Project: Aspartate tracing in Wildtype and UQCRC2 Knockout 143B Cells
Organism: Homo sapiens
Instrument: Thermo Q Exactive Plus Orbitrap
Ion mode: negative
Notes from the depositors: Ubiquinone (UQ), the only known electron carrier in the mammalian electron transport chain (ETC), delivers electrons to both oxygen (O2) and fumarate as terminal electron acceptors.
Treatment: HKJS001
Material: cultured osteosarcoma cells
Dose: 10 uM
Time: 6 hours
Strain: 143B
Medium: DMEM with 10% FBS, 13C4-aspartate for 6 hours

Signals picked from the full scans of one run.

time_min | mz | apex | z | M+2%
15.44 | 123.080 | 2.9e4 | - | -
15.44 | 151.050 | 2.8e4 | - | -
15.44 | 183.066 | 2.7e4 | - | -
15.44 | 228.088 | 2.3e4 | - | -
15.47 | 118.925 | 1.7e5 | - | -
15.47 | 110.999 | 4.1e4 | - | -
15.47 | 77.968 | 3.3e4 | - | -
15.49 | 87.044 | 1.8e5 | - | -
15.49 | 116.932 | 3.5e4 | - | -
15.52 | 134.035 | 1.0e5 | - | -
15.52 | 130.040 | 9.8e4 | - | -
15.52 | 175.061 | 6.9e4 | - | -
15.52 | 147.066 | 5.9e4 | - | -
15.52 | 150.066 | 5.8e4 | - | -
15.52 | 108.019 | 5.7e4 | - | -
15.52 | 189.077 | 5.6e4 | - | -
15.52 | 160.050 | 4.7e4 | - | -
15.52 | 186.077 | 4.6e4 | - | -
15.52 | 144.055 | 4.4e4 | - | -
15.52 | 110.035 | 4.3e4 | - | -
15.52 | 173.046 | 4.1e4 | - | -
15.52 | 119.024 | 4.0e4 | - | -
15.52 | 202.072 | 3.4e4 | - | -
15.52 | 198.077 | 3.3e4 | - | -
15.52 | 93.008 | 3.2e4 | - | -
15.52 | 166.061 | 2.8e4 | - | -
15.52 | 184.061 | 2.4e4 | - | -
15.54 | 157.115 | 6.3e4 | - | -
15.54 | 146.035 | 3.6e4 | - | -
15.54 | 177.077 | 3.3e4 | - | -
15.54 | 97.064 | 2.5e4 | - | -
15.57 | 157.129 | 6.3e4 | - | -
15.57 | 156.138 | 2.8e4 | - | -
15.57 | 177.091 | 2.4e4 | - | -
15.59 | 214.070 | 4.1e4 | - | -
15.61 | 131.035 | 1.1e5 | - | -
15.61 | 108.019 | 7.2e4 | - | -
15.61 | 116.933 | 2.9e4 | - | -
15.61 | 99.080 | 2.6e4 | - | -
15.61 | 186.084 | 2.6e4 | - | -
15.64 | 156.894 | 2.6e4 | - | -
15.64 | 111.080 | 2.5e4 | - | -
15.66 | 157.128 | 6.4e4 | - | -
15.66 | 77.968 | 3.5e4 | - | -
15.66 | 164.115 | 2.7e4 | - | -
15.69 | 158.128 | 3.3e4 | - | -
15.69 | 144.065 | 2.5e4 | - | -
15.69 | 134.895 | 2.3e4 | - | -
15.71 | 135.944 | 3.5e4 | - | -
15.74 | 126.055 | 3.7e4 | - | -
15.74 | 122.043 | 3.0e4 | - | -
15.74 | 115.002 | 2.5e4 | - | -
15.74 | 128.070 | 2.3e4 | - | -
15.74 | 194.914 | 2.3e4 | - | -
15.78 | 131.034 | 5.0e4 | - | -
15.78 | 176.894 | 3.8e4 | - | -
15.78 | 181.086 | 3.0e4 | - | -
15.78 | 198.112 | 2.4e4 | - | -
15.78 | 102.063 | 2.4e4 | - | -
15.81 | 105.054 | 3.0e4 | - | -
15.81 | 195.138 | 2.7e4 | - | -
15.83 | 137.890 | 4.4e4 | - | -
15.83 | 84.008 | 3.0e4 | - | -
15.83 | 218.851 | 2.8e4 | - | -
15.83 | 191.107 | 2.7e4 | - | -
15.83 | 152.045 | 2.5e4 | - | -
15.86 | 132.055 | 2.6e5 | - | -
15.86 | 98.023 | 2.0e5 | - | -
15.86 | 131.035 | 1.0e5 | - | -
15.86 | 146.035 | 4.6e4 | - | -
15.86 | 172.062 | 4.5e4 | - | -
15.86 | 201.077 | 4.3e4 | - | -
15.86 | 123.019 | 3.5e4 | - | -
15.86 | 158.046 | 2.8e4 | - | -
15.86 | 165.054 | 2.7e4 | - | -
15.86 | 126.018 | 2.4e4 | - | -
15.88 | 139.039 | 2.5e4 | - | -
15.91 | 186.157 | 2.6e4 | - | -
15.91 | 111.080 | 2.5e4 | - | -
15.93 | 118.925 | 1.9e5 | - | -
15.93 | 131.035 | 8.2e4 | - | -
15.93 | 138.066 | 2.8e4 | - | -
15.93 | 216.088 | 2.6e4 | - | -
15.93 | 194.914 | 2.4e4 | - | -
15.95 | 214.188 | 2.6e4 | - | -
15.95 | 174.066 | 2.4e4 | - | -
15.95 | 100.003 | 2.4e4 | - | -
15.95 | 72.008 | 2.3e4 | - | -
15.98 | 94.036 | 1.9e5 | - | -
15.98 | 87.044 | 1.9e5 | - | -
15.98 | 201.149 | 2.5e4 | - | -
16.00 | 131.035 | 6.7e4 | - | -
16.00 | 146.071 | 4.6e4 | - | -
16.00 | 116.922 | 4.1e4 | - | -
16.00 | 151.050 | 3.3e4 | - | -
16.00 | 190.072 | 2.9e4 | - | -
16.00 | 120.044 | 2.5e4 | - | -
16.00 | 150.055 | 2.3e4 | - | -
16.00 | 96.055 | 2.3e4 | - | -
16.03 | 157.128 | 6.4e4 | - | -
16.03 | 152.982 | 2.9e4 | - | -
16.03 | 179.070 | 2.5e4 | - | -
16.05 | 157.115 | 7.0e4 | - | -
16.05 | 123.019 | 3.4e4 | - | -
16.05 | 135.944 | 3.0e4 | - | -
16.05 | 152.070 | 2.9e4 | - | -
16.05 | 186.084 | 2.7e4 | - | -
16.05 | 163.075 | 2.7e4 | - | -
16.05 | 119.033 | 2.4e4 | - | -
16.08 | 98.023 | 2.1e5 | - | -
16.08 | 136.995 | 2.8e4 | - | -
16.08 | 146.965 | 2.7e4 | - | -
16.08 | 140.034 | 2.6e4 | - | -
16.08 | 191.107 | 2.6e4 | - | -
16.08 | 97.064 | 2.5e4 | - | -
16.10 | 144.065 | 3.2e4 | - | -
16.10 | 128.070 | 2.6e4 | - | -
16.12 | 131.035 | 1.1e5 | - | -
16.12 | 228.088 | 3.5e4 | - | -
16.12 | 139.050 | 3.4e4 | - | -
16.12 | 216.088 | 3.1e4 | - | -
16.12 | 126.018 | 2.9e4 | - | -
16.12 | 211.169 | 2.8e4 | - | -
16.12 | 255.101 | 2.3e4 | - | -
16.15 | 99.924 | 1.7e5 | - | -
16.17 | 157.115 | 6.1e4 | - | -
16.17 | 110.999 | 3.4e4 | - | -
16.17 | 100.924 | 3.0e4 | - | -
16.17 | 123.901 | 2.9e4 | - | -
16.17 | 105.054 | 2.7e4 | - | -
16.17 | 77.968 | 2.7e4 | - | -
16.17 | 164.115 | 2.4e4 | - | -
16.20 | 93.008 | 4.1e4 | - | -
16.22 | 74.023 | 1.3e5 | - | -
16.22 | 91.930 | 2.4e4 | - | -
16.25 | 101.023 | 2.6e5 | - | -
16.25 | 157.130 | 7.3e4 | - | -
16.25 | 186.157 | 2.8e4 | - | -
16.27 | 157.116 | 6.6e4 | - | -
16.27 | 88.002 | 3.2e4 | - | -
16.29 | 131.035 | 2.0e5 | - | -
16.29 | 94.036 | 1.9e5 | - | -
16.29 | 150.066 | 1.5e5 | - | -
16.29 | 107.024 | 1.5e5 | - | -
16.29 | 157.051 | 1.4e5 | - | -
16.29 | 108.019 | 1.2e5 | - | -
16.29 | 147.066 | 1.2e5 | - | -
16.29 | 149.046 | 1.1e5 | - | -
16.29 | 110.035 | 1.0e5 | - | -
16.29 | 160.050 | 9.9e4 | - | -
16.29 | 187.061 | 9.6e4 | - | -
16.29 | 119.024 | 9.6e4 | - | -
16.29 | 146.035 | 9.2e4 | - | -
16.29 | 93.008 | 8.7e4 | - | -
16.29 | 186.077 | 8.1e4 | - | -
16.29 | 172.062 | 7.9e4 | - | -
16.29 | 177.077 | 7.2e4 | - | -
16.29 | 173.046 | 7.1e4 | - | -
16.29 | 152.045 | 6.8e4 | - | -
16.29 | 116.024 | 6.0e4 | - | -
16.29 | 216.088 | 5.5e4 | - | -
16.29 | 146.071 | 5.4e4 | - | -
16.29 | 184.062 | 5.2e4 | - | -
16.29 | 134.071 | 5.0e4 | - | -
16.29 | 123.019 | 4.9e4 | - | -
16.29 | 198.077 | 4.6e4 | - | -
16.29 | 116.923 | 4.5e4 | - | -
16.29 | 179.056 | 4.3e4 | - | -
16.29 | 126.030 | 4.0e4 | - | -
16.29 | 140.045 | 3.9e4 | - | -
16.29 | 178.061 | 3.1e4 | - | -
16.29 | 243.099 | 2.9e4 | - | -
16.29 | 255.100 | 2.8e4 | - | -
16.29 | 226.073 | 2.5e4 | - | -
16.29 | 136.995 | 2.4e4 | - | -
16.29 | 149.034 | 2.4e4 | - | -
16.29 | 225.088 | 2.3e4 | - | -
16.32 | 105.018 | 3.1e4 | - | -
16.34 | 77.968 | 2.4e4 | - | -
16.37 | 100.924 | 2.6e4 | - | -
16.39 | 251.947 | 2.8e4 | - | -
16.42 | 218.851 | 2.9e4 | - | -
